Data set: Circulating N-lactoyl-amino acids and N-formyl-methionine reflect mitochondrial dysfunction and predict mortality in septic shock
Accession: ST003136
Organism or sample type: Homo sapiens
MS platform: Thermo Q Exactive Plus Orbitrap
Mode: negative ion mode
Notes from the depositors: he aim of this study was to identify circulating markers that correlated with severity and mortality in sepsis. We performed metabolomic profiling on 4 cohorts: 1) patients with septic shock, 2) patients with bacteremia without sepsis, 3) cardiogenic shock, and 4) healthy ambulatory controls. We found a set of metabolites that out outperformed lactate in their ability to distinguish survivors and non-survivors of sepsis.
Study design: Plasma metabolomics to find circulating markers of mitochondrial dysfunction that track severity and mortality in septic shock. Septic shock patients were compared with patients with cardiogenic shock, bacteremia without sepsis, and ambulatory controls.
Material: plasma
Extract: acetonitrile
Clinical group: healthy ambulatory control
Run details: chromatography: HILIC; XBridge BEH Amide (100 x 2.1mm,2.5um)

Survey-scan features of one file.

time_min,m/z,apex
3.75,629.118,8.5e4
3.75,88.041,7.7e4
3.75,288.010,7.7e4
3.75,337.058,5.8e4
3.75,91.051,5.8e4
3.75,155.046,5.8e4
3.75,301.043,5.7e4
3.75,159.103,5.6e4
3.75,92.975,5.3e4
3.75,340.076,5.0e4
3.75,297.027,4.8e4
3.75,116.072,4.6e4
3.75,141.056,3.9e4
3.75,97.030,3.8e4
3.75,171.020,3.7e4
3.75,201.077,3.4e4
3.77,100.004,2.7e5
3.77,253.145,2.0e5
3.77,328.998,1.8e5
3.77,139.007,1.8e5
3.77,509.239,1.7e5
3.77,479.229,1.1e5
3.77,143.071,1.1e5
3.77,406.976,1.0e5
3.77,278.938,9.2e4
3.77,328.002,9.2e4
3.77,243.045,9.0e4
3.77,395.128,8.8e4
3.77,389.218,5.7e4
3.77,356.916,5.7e4
3.77,380.906,5.2e4
3.77,277.942,4.4e4
3.77,136.052,4.2e4
3.77,545.216,4.1e4
3.77,129.031,4.0e4
3.77,127.077,3.9e4
3.77,126.020,3.1e4
3.77,112.004,3.0e4
3.79,464.302,3.4e5
3.79,230.997,3.4e5
3.79,233.084,2.9e5
3.79,243.160,2.0e5
3.79,312.909,1.9e5
3.79,236.103,1.5e5
3.79,128.047,1.5e5
3.79,137.024,1.1e5
3.79,93.035,1.1e5
3.79,325.165,1.1e5
3.79,143.131,9.4e4
3.79,345.156,8.7e4
3.79,232.088,6.8e4
3.79,327.163,6.5e4
3.79,118.041,6.3e4
3.79,311.912,5.5e4
3.79,267.035,5.4e4
3.79,141.031,5.3e4
3.79,96.960,5.1e4
3.79,190.018,4.4e4
3.82,224.028,4.5e5
3.82,217.108,2.0e5
3.82,163.007,1.1e5
3.82,495.224,1.0e5
3.82,303.002,1.0e5
3.82,226.023,8.9e4
3.82,289.189,7.4e4
3.82,187.121,7.4e4
3.82,631.241,7.4e4
3.82,223.027,6.5e4
3.82,359.152,5.4e4
3.82,234.972,5.0e4
3.82,130.087,4.9e4
3.82,123.902,3.2e4
3.84,100.023,5.1e5
3.84,539.250,3.8e5
3.84,144.013,2.5e5
3.84,144.103,1.9e5
3.84,181.072,1.8e5
3.84,147.047,1.2e5
3.84,222.968,1.2e5
3.84,235.069,1.0e5
3.84,242.044,9.9e4
3.84,157.028,8.8e4
3.84,229.120,8.2e4
3.84,248.064,6.9e4
3.84,251.095,5.6e4
3.84,369.083,5.5e4
3.84,159.024,4.0e4
3.84,219.078,3.5e4
3.86,116.929,7.1e5
3.86,208.935,6.2e5
3.86,160.936,5.5e5
3.86,135.895,5.1e5
3.86,336.073,3.6e5
3.86,220.971,3.0e5
3.86,174.964,2.9e5
3.86,213.017,2.4e5
3.86,254.939,2.4e5
3.86,210.932,2.4e5
3.86,132.900,2.2e5
3.86,219.037,2.0e5
3.86,238.913,1.9e5
3.86,443.193,1.5e5
3.86,234.931,1.4e5
3.86,159.939,1.3e5
3.86,193.035,1.2e5
3.86,176.961,1.1e5
3.86,262.039,1.0e5
3.86,215.015,1.0e5
3.86,121.051,1.0e5
3.86,267.124,8.0e4
3.86,117.929,7.8e4
3.86,236.928,7.5e4
3.86,401.182,7.3e4
3.86,173.968,7.2e4
3.86,286.912,6.5e4
3.86,221.035,6.0e4
3.86,183.016,5.2e4
3.86,214.997,4.5e4
3.86,138.890,4.0e4
3.88,298.043,4.7e5
3.88,225.113,4.0e5
3.88,276.978,3.8e5
3.88,269.067,2.9e5
3.88,278.975,1.5e5
3.88,251.945,1.4e5
3.88,195.906,1.4e5
3.88,300.182,1.1e5
3.88,332.077,9.5e4
3.88,275.982,9.1e4
3.88,291.084,7.0e4
3.88,162.023,5.9e4
3.88,316.890,5.2e4
3.88,168.832,4.9e4
3.88,156.043,4.6e4
3.88,237.004,4.5e4
3.88,78.959,3.7e4
3.88,217.012,3.3e4
3.90,201.027,5.3e5
3.90,525.271,4.0e5
3.90,158.021,3.5e5
3.90,115.015,3.4e5
3.90,330.029,3.3e5
3.90,343.995,3.0e5
3.90,162.843,2.9e5
3.90,227.034,2.9e5
3.90,164.840,2.5e5
3.90,383.099,2.5e5
3.90,154.881,2.3e5
3.90,269.051,2.1e5
3.90,186.077,2.1e5
3.90,118.918,1.7e5
3.90,308.078,1.6e5
3.90,113.024,1.5e5
3.90,157.037,1.3e5
3.90,166.836,1.2e5
3.90,267.074,1.1e5
3.90,142.087,1.1e5
3.90,171.114,9.8e4
3.90,173.057,6.5e4
3.90,277.978,6.4e4
3.90,154.062,6.2e4
3.90,222.991,6.1e4
3.90,476.183,6.0e4
3.90,288.770,6.0e4
3.90,261.001,5.9e4
3.90,132.946,5.7e4
3.90,268.054,5.7e4
3.90,170.833,5.5e4
3.90,118.970,5.3e4
3.90,303.012,5.2e4
3.90,253.093,4.9e4
3.90,114.031,4.8e4
3.90,122.976,4.6e4
3.90,161.842,4.1e4
3.90,293.998,4.0e4
3.90,281.036,3.9e4
3.90,153.869,3.8e4
3.90,265.038,3.7e4
3.90,159.845,3.5e4
3.92,150.887,6.5e5
3.92,251.129,6.3e5
3.92,197.808,5.5e5
3.92,87.045,4.7e5
3.92,210.843,4.4e5
3.92,195.811,4.0e5
3.92,208.845,3.8e5
3.92,302.034,3.5e5
3.92,241.145,3.4e5
3.92,98.967,3.1e5
3.92,199.805,2.6e5
3.92,284.775,2.1e5
3.92,140.913,2.1e5
3.92,175.025,1.7e5
3.92,294.994,1.7e5
3.92,286.772,1.5e5
3.92,220.065,1.5e5
3.92,272.071,1.4e5
3.92,196.038,1.4e5
3.92,200.987,1.3e5
3.92,134.897,1.1e5
3.92,169.834,1.0e5
3.92,261.088,9.5e4
3.92,167.837,9.3e4
3.92,226.816,8.7e4
3.92,344.731,7.0e4
3.92,168.858,6.4e4
3.92,166.861,5.8e4
3.92,402.690,5.7e4
3.92,130.996,5.6e4
3.92,400.692,5.2e4
3.92,135.971,5.1e4
3.92,258.098,4.8e4
3.92,458.651,4.5e4
3.92,168.067,4.3e4
3.92,277.096,4.0e4
3.92,77.007,4.0e4
3.92,167.021,4.0e4
3.92,94.956,4.0e4
3.92,132.013,3.9e4
3.92,404.687,3.4e4
3.92,300.749,3.4e4
3.92,199.007,3.3e4
3.94,268.801,7.4e5
3.94,201.054,7.2e5
3.94,152.884,6.5e5
3.94,270.798,5.1e5
3.94,266.804,4.7e5
3.94,226.060,4.3e5
3.94,231.064,3.2e5
3.94,212.840,2.5e5
3.94,85.030,2.2e5
3.94,148.991,1.3e5
3.94,325.081,1.3e5
3.94,233.062,1.2e5
3.94,386.716,1.0e5
3.94,384.719,9.2e4
3.94,265.121,8.6e4
3.94,195.088,8.3e4
3.94,342.734,7.6e4
3.94,444.674,7.4e4
3.94,460.649,5.4e4
3.94,171.832,5.2e4
3.94,287.187,5.1e4
3.94,518.607,4.6e4
3.94,382.722,4.3e4
3.94,346.728,4.3e4
3.94,576.565,3.3e4
3.94,562.588,3.2e4
3.96,279.099,4.8e5
3.96,160.062,4.4e5
3.96,330.919,4.4e5
3.96,99.046,3.2e5
3.96,326.760,2.2e5
3.96,272.795,1.7e5
3.96,328.757,1.6e5
3.96,184.062,1.6e5
3.96,293.176,1.3e5
3.96,324.763,1.3e5
3.96,282.778,1.3e5
3.96,329.923,1.1e5
3.96,566.334,8.3e4
3.96,309.025,7.8e4
3.96,330.754,6.9e4
3.96,224.820,6.6e4
3.96,273.092,6.3e4
3.96,502.633,6.1e4
3.96,442.677,6.1e4
3.96,446.671,5.8e4
3.96,388.713,5.5e4
3.96,214.837,5.4e4
3.96,257.925,4.3e4
3.96,122.036,3.8e4
3.98,173.004,1.8e5
3.98,195.041,8.9e4
3.98,298.166,8.7e4
3.98,127.001,7.8e4
3.98,175.001,7.1e4
3.98,106.041,5.2e4
3.98,228.814,4.9e4
4.01,131.071,1.8e5
4.01,130.957,1.2e5
4.01,329.153,5.4e4
4.01,132.954,4.7e4
4.01,74.962,4.0e4
4.01,171.020,3.2e4
4.03,197.808,6.6e5
4.03,195.811,5.0e5
4.03,443.156,4.0e5
4.03,199.805,3.3e5
4.03,209.013,1.3e5
4.03,261.008,1.3e5
4.03,164.039,1.1e5
4.03,250.982,8.3e4
4.03,275.036,7.3e4
4.03,398.104,5.0e4
4.03,185.022,4.9e4
4.05,539.250,6.8e5
4.05,133.051,4.4e5
4.05,227.104,3.2e5
4.05,215.068,2.6e5
4.05,182.032,2.2e5
4.05,436.914,1.5e5
4.05,285.086,1.5e5
4.05,371.105,1.4e5
4.05,158.061,1.1e5
4.05,397.127,9.8e4
4.05,283.119,8.7e4
4.05,179.038,7.3e4
4.05,273.108,6.9e4
4.05,254.034,5.8e4
4.05,442.142,5.0e4
4.05,373.102,4.1e4
4.07,116.051,5.7e5
4.07,188.057,4.1e5
4.07,165.019,4.0e5
4.07,487.113,3.7e5
4.07,407.173,3.5e5
4.07,303.012,3.1e5
4.07,376.959,2.7e5
4.07,204.080,2.1e5
4.07,142.066,1.7e5
4.07,235.045,1.5e5
4.07,238.055,1.3e5
4.07,547.069,1.2e5
4.07,231.078,1.1e5
4.07,217.062,9.4e4
4.07,363.074,9.3e4
4.07,288.060,8.9e4
4.09,319.000,5.9e5
4.09,274.003,5.6e5
4.09,89.035,4.6e5
4.09,400.098,4.4e5
4.09,397.088,4.0e5
4.09,273.986,2.6e5
4.09,147.030,2.5e5
4.09,270.976,2.5e5
4.09,279.012,2.3e5
4.09,342.066,1.8e5
4.09,305.009,1.5e5
4.09,605.027,1.3e5
4.09,192.998,1.2e5
4.09,287.990,1.1e5
4.09,334.974,1.1e5
4.09,434.917,1.0e5
4.09,269.979,9.9e4
4.09,380.953,8.9e4
4.09,196.008,8.5e4
4.09,452.888,8.4e4
4.10,277.015,7.2e5
4.10,118.031,6.6e5
4.10,115.020,6.0e5
4.10,171.027,5.9e5
4.10,93.039,5.1e5
4.10,71.014,4.3e5
4.10,288.986,3.7e5
4.10,131.035,3.3e5
4.10,241.008,3.2e5
4.10,367.151,2.5e5
4.10,378.956,2.3e5
4.10,280.084,2.3e5
4.10,117.034,2.3e5
4.10,339.056,2.0e5
4.10,209.067,1.8e5
4.10,334.119,1.1e5
4.10,281.085,1.0e5
4.10,351.111,1.0e5
4.10,283.012,9.8e4
4.10,279.088,9.7e4
4.10,247.063,8.7e4
4.10,322.994,8.3e4
4.10,284.095,7.7e4
4.10,494.873,7.6e4
4.10,283.030,7.3e4
4.10,289.037,6.7e4
4.12,207.058,7.1e5
4.12,227.033,6.6e5
4.12,179.056,6.1e5
4.12,185.076,5.9e5
4.12,335.116,4.5e5
4.12,424.151,4.3e5
4.12,74.024,4.1e5
4.12,196.048,4.0e5
4.12,328.140,3.8e5
4.12,356.070,3.6e5
4.12,359.081,3.5e5
4.12,427.162,3.5e5
4.12,217.030,3.0e5
4.12,195.066,2.7e5
4.12,215.010,2.4e5
4.12,246.075,1.5e5
4.12,222.031,1.4e5
4.12,188.052,1.3e5
4.12,483.024,1.2e5
4.12,151.990,1.0e5
4.12,272.990,9.7e4
4.12,84.009,8.7e4
4.12,291.000,8.1e4
4.14,92.044,5.3e5
4.14,207.078,5.1e5
4.14,92.026,5.1e5
